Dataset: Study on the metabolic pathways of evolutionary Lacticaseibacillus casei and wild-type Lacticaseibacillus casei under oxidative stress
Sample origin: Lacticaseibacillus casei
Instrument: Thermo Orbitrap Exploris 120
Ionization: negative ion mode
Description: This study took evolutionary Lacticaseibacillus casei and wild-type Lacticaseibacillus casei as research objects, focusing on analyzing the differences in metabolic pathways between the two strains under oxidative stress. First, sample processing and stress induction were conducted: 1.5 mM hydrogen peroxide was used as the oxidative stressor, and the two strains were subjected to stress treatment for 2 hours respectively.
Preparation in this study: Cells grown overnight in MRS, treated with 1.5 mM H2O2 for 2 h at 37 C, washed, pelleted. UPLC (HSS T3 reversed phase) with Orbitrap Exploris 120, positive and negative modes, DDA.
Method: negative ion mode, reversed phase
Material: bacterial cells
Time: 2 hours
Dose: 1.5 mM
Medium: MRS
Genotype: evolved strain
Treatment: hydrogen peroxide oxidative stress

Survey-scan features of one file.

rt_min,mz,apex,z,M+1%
6.59,100.930,7.4e5,-,-
6.60,102.932,2.7e6,-,-
6.61,87.009,8.7e5,-,-
6.61,100.929,6.5e5,-,-
6.62,100.930,8.0e5,-,-
6.62,128.010,6.8e5,-,-
6.62,132.923,6.7e5,-,-
6.63,89.024,3.4e6,-,-
6.64,102.938,7.0e5,-,-
6.65,118.927,1.1e6,-,-
6.67,378.301,2.2e6,1,26
6.67,89.024,3.2e6,-,-
6.67,115.921,2.9e6,-,-
6.68,491.341,1.1e6,-,-
6.68,102.932,2.8e6,-,-
6.69,89.024,3.2e6,-,-
6.69,100.929,7.2e5,-,-
6.70,102.938,6.5e5,-,-
6.70,492.343,4.3e5,-,-
6.71,297.244,6.2e5,-,-
6.71,100.930,5.5e5,-,-
6.72,75.009,7.9e5,-,-
6.74,102.938,6.4e5,-,-
6.74,116.921,4.6e5,-,-
6.76,100.936,1.7e6,1,11
6.76,100.929,7.1e5,-,-
6.77,132.923,8.5e5,-,-
6.78,451.274,6.7e5,1,35
6.78,75.009,9.3e5,-,-
6.79,102.932,2.8e6,-,-
6.79,102.938,6.2e5,-,-
6.80,426.301,2.2e6,1,27
6.81,284.841,1.6e6,-,-
6.84,102.938,6.6e5,-,-
6.86,89.024,2.9e6,-,-
6.86,407.265,6.7e5,1,38
6.86,492.242,5.9e5,-,-
6.88,89.024,2.8e6,-,-
6.89,102.938,5.4e5,-,-
6.89,285.841,4.8e5,-,-
6.91,75.009,8.6e5,-,-
6.92,102.938,6.6e5,-,-
6.94,313.836,1.4e6,-,-
6.94,786.554,4.5e5,-,-
6.94,142.929,3.1e6,-,-
6.94,102.938,9.4e5,-,-
6.94,398.132,2.6e6,1,27
6.94,118.927,1.6e6,-,-
6.94,84.939,9.3e5,-,-
6.94,128.010,9.1e5,-,-
6.94,743.605,6.9e5,1,41
6.94,207.837,5.0e5,-,-
6.94,133.924,4.5e5,-,-
6.95,440.075,2.2e6,1,23
6.95,710.630,6.5e5,-,-
6.95,444.068,6.2e5,1,26
6.95,205.840,4.5e5,-,-
6.95,642.396,7.7e5,1,45
6.95,165.019,7.1e5,-,-
6.95,384.935,6.1e5,-,-
6.95,547.071,4.7e5,1,39
6.95,306.919,4.3e5,-,-
6.96,726.626,2.8e6,1,55
6.96,728.641,2.6e6,1,47
6.96,716.597,2.1e6,1,41
6.96,714.625,1.6e6,1,50
6.96,248.961,1.5e6,-,-
6.96,316.948,1.3e6,-,-
6.96,704.595,1.1e6,1,43
6.96,132.868,1.1e6,-,-
6.96,684.615,1.0e6,1,42
6.96,800.571,8.7e5,1,48
6.96,702.617,6.1e5,1,29
6.96,740.641,5.9e5,1,57
6.96,674.588,5.7e5,-,-
6.96,720.610,5.7e5,1,44
6.96,83.931,4.4e5,-,-
6.96,328.904,4.4e5,-,-
6.96,114.934,3.1e6,-,-
6.96,135.895,2.8e6,1,7
6.96,99.926,1.8e6,-,-
6.96,118.927,1.6e6,-,-
6.96,602.483,1.5e6,1,41
6.96,128.929,1.4e6,-,-
6.96,423.327,1.2e6,-,-
6.96,113.926,1.0e6,-,-
6.96,787.595,7.1e5,-,-
6.96,180.973,5.5e5,-,-
6.96,277.770,4.8e5,-,-
6.97,429.195,1.9e6,1,32
6.97,132.900,1.2e6,-,-
6.97,377.164,1.0e6,1,20
6.97,712.646,8.8e5,-,-
6.97,754.657,6.4e5,1,59
6.97,215.033,6.1e5,-,-
6.97,799.558,5.9e5,-,-
6.97,730.611,4.5e5,-,-
6.97,718.613,1.4e6,1,52
6.97,813.612,6.6e5,-,-
6.97,492.108,4.6e5,-,-
6.98,424.330,4.7e5,-,-
6.98,798.556,8.1e5,-,-
6.99,458.093,9.0e5,-,-
6.99,460.091,6.2e5,-,-
7.00,114.934,2.4e6,-,-
7.00,418.245,1.2e6,1,20
7.00,396.225,7.7e5,-,-
7.00,409.245,7.5e5,-,-
7.00,421.245,6.8e5,-,-
7.01,89.024,2.7e6,-,-
7.01,720.376,1.1e6,1,48
7.01,75.009,9.1e5,-,-
7.01,129.019,7.9e5,-,-
7.01,94.809,7.0e5,-,-
7.01,431.160,5.0e5,-,-
7.01,373.198,3.1e6,1,21
7.01,423.260,2.4e6,1,27
7.01,102.957,1.1e6,-,-
7.01,128.010,7.4e5,-,-
7.01,416.151,7.2e5,-,-
7.01,417.153,4.3e5,-,-
7.01,257.847,4.7e5,-,-
7.02,101.937,4.2e5,-,-
7.02,533.078,4.3e5,-,-
7.03,212.911,6.1e5,-,-
7.03,788.598,4.5e5,-,-
7.04,285.841,5.1e5,-,-
7.05,246.981,9.8e5,-,-
7.07,102.932,2.9e6,-,-
7.08,379.158,2.8e6,1,31
7.08,102.938,5.5e5,-,-
7.08,473.306,1.2e6,1,44
7.09,102.938,6.2e5,-,-
7.10,89.024,2.5e6,-,-
7.11,284.841,1.8e6,-,-
7.11,183.934,4.8e5,-,-
7.13,118.927,1.1e6,-,-
7.14,306.823,4.6e5,-,-
7.14,351.254,4.2e5,-,-
7.15,102.938,5.6e5,-,-
7.17,380.317,1.1e6,1,23
7.19,132.923,3.3e6,-,-
7.19,184.916,9.5e5,-,-
7.19,100.930,6.1e5,-,-
7.19,384.935,4.6e5,-,-
7.20,116.932,7.5e5,-,-
7.20,100.939,6.6e5,-,-
7.21,102.932,2.6e6,1,3
7.21,128.010,6.8e5,-,-
7.24,89.024,2.5e6,-,-
7.25,100.930,6.9e5,-,-
7.26,256.846,1.8e6,-,-
7.26,100.929,6.3e5,-,-
7.27,721.503,1.1e6,1,44
7.27,222.841,7.5e5,-,-
7.27,691.490,5.7e5,-,-
7.27,733.502,4.5e5,-,-
7.28,118.927,1.4e6,-,-
7.29,102.938,5.4e5,-,-
7.29,118.918,7.2e5,-,-
7.29,310.842,5.7e5,-,-
7.30,116.922,1.4e6,-,-
7.30,893.576,1.2e6,1,54
7.30,742.540,7.4e5,-,-
7.30,707.487,6.6e5,1,40
7.30,745.503,5.1e5,-,-
7.30,197.808,1.1e6,-,-
7.30,195.811,8.9e5,-,-
7.30,153.869,5.8e5,-,-
7.30,199.805,4.8e5,-,-
7.30,155.866,4.4e5,-,-
7.31,328.904,8.2e5,-,-
7.32,234.820,9.8e5,-,-
7.32,835.534,7.9e5,1,51
7.32,354.828,4.2e5,-,-
7.32,286.841,5.9e5,-,-
7.32,867.561,4.3e5,1,56
7.33,116.922,1.3e6,-,-
7.33,377.273,1.0e6,1,30
7.33,260.916,9.1e5,-,-
7.33,98.939,3.7e6,-,-
7.33,89.024,2.5e6,-,-
7.33,408.847,1.0e6,-,-
7.33,104.929,1.3e6,-,-
7.33,410.842,8.3e5,-,-
7.33,556.777,4.9e5,-,-
7.33,130.940,4.8e5,-,-
7.33,476.834,4.3e5,-,-
7.34,330.831,1.5e6,-,-
7.34,558.773,5.9e5,-,-
7.34,100.938,5.5e5,-,-
7.34,442.780,5.3e5,1,18
7.35,344.851,2.4e6,1,8
7.35,488.790,2.2e6,1,10
7.35,332.827,1.6e6,1,9
7.35,136.895,8.8e5,-,-
7.35,440.785,6.6e5,-,-
7.35,480.757,6.2e5,-,-
7.35,296.870,5.5e5,-,-
7.35,100.930,5.4e5,-,-
